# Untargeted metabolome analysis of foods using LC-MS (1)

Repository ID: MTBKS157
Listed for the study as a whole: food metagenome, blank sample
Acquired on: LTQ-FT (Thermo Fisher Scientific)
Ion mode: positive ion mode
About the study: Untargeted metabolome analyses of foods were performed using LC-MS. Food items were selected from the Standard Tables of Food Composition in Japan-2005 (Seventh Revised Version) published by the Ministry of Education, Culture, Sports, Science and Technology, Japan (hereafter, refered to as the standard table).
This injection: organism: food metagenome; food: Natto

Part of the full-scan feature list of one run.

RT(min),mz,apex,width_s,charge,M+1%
41.39,477.271,6.7e5,19,-,-
41.39,508.240,6.2e5,26,-,-
41.39,750.367,5.6e5,37,1,48
41.39,560.320,2.5e5,39,-,-
41.39,446.243,2.0e5,34,-,-
41.39,372.248,1.9e5,26,-,-
41.46,465.216,1.1e6,18,-,-
41.46,393.213,6.4e5,30,-,-
41.46,380.218,6.2e5,18,-,-
41.46,809.327,6.1e5,18,-,-
41.46,628.372,5.0e5,15,-,-
41.46,842.315,4.8e5,18,-,-
41.46,255.065,3.2e5,26,-,-
41.51,565.832,1.3e6,18,2,67
41.51,374.191,1.5e5,33,-,-
41.57,1071.668,5.3e5,22,-,-
41.57,335.196,4.9e5,18,-,-
41.57,490.267,3.6e5,30,-,-
41.57,677.019,3.0e5,30,-,-
41.57,415.292,2.3e5,22,-,-
41.57,724.316,1.4e5,14,-,-
41.63,824.324,1.3e6,22,-,-
41.63,578.319,1.1e6,22,-,-
41.63,889.444,9.3e5,22,1,43
41.63,662.354,7.5e5,30,1,29
41.63,588.363,7.3e5,19,-,-
41.63,494.261,6.4e5,15,-,-
41.63,922.428,3.9e5,34,-,-
41.63,548.310,3.9e5,23,-,-
41.63,402.260,2.2e5,22,-,-
41.63,498.330,1.9e5,61,-,-
41.69,473.297,1.1e6,23,1,35
41.69,908.481,5.8e5,34,-,-
41.69,1149.544,5.6e5,26,1,66
41.69,654.314,4.5e5,23,-,-
41.69,969.398,3.9e5,42,-,-
41.69,401.219,3.4e5,19,-,-
41.69,851.892,3.3e5,15,-,-
41.69,653.314,3.1e5,23,-,-
41.69,599.293,2.8e5,19,-,-
41.69,863.247,2.3e5,19,-,-
41.76,366.202,7.4e5,16,-,-
41.76,601.358,5.7e5,19,-,-
41.76,443.287,5.5e5,27,-,-
41.76,429.307,4.8e5,27,-,-
41.76,785.722,2.5e5,16,-,-
41.76,923.417,2.0e5,16,-,-
41.76,530.322,1.7e5,46,-,-
41.82,568.279,8.3e5,19,-,-
41.82,315.228,7.9e5,24,-,-
41.82,854.336,7.5e5,20,1,47
41.82,459.261,7.4e5,19,-,-
41.82,1281.569,6.8e5,35,-,-
41.82,594.327,6.6e5,16,-,-
41.82,633.365,6.3e5,16,-,-
41.82,619.307,4.6e5,16,-,-
41.82,948.436,2.9e5,27,-,-
41.82,557.241,1.8e5,20,-,-
41.82,757.281,1.7e5,20,-,-
41.82,786.060,1.7e5,19,-,-
41.89,401.276,1.3e6,20,-,-
41.89,912.379,1.1e6,35,-,-
41.89,738.911,9.2e5,12,2,81
41.89,787.317,7.1e5,28,-,-
41.89,863.438,7.0e5,20,1,32
41.89,603.351,6.1e5,20,-,-
41.89,346.196,5.8e5,16,-,-
41.89,674.377,4.3e5,24,-,-
41.89,759.393,3.6e5,24,-,-
41.89,614.737,3.6e5,89,-,-
41.89,500.343,3.2e5,32,-,-
41.89,775.430,3.0e5,46,-,-
41.89,592.319,2.1e5,23,-,-
41.95,445.302,5.6e5,32,-,-
41.95,376.223,5.6e5,27,-,-
41.95,641.389,5.3e5,16,-,-
41.95,715.400,4.8e5,20,1,63
41.95,756.413,4.8e5,24,1,53
41.95,612.374,4.5e5,20,-,-
41.95,567.137,4.3e5,24,-,-
41.95,744.417,4.0e5,32,-,-
41.95,964.824,4.0e5,196,-,-
41.95,442.234,2.7e5,27,-,-
41.95,747.083,2.7e5,20,-,-
42.02,439.292,1.1e6,20,-,-
42.02,750.196,3.9e5,28,-,-
42.02,599.380,2.5e5,35,-,-
42.02,786.461,1.8e5,20,-,-
42.09,893.252,1.2e6,20,-,-
42.09,465.268,4.5e5,28,-,-
42.09,612.643,3.4e5,109,-,-
42.09,561.193,2.6e5,44,-,-
42.09,346.261,1.8e5,35,-,-
42.15,857.572,9.8e5,20,-,-
42.15,841.313,7.5e5,36,-,-
42.15,557.260,3.2e5,28,-,-
42.15,841.212,2.8e5,32,-,-
42.15,530.331,2.8e5,32,-,-
42.15,673.224,2.5e5,73,-,-
42.15,997.423,2.2e5,20,-,-
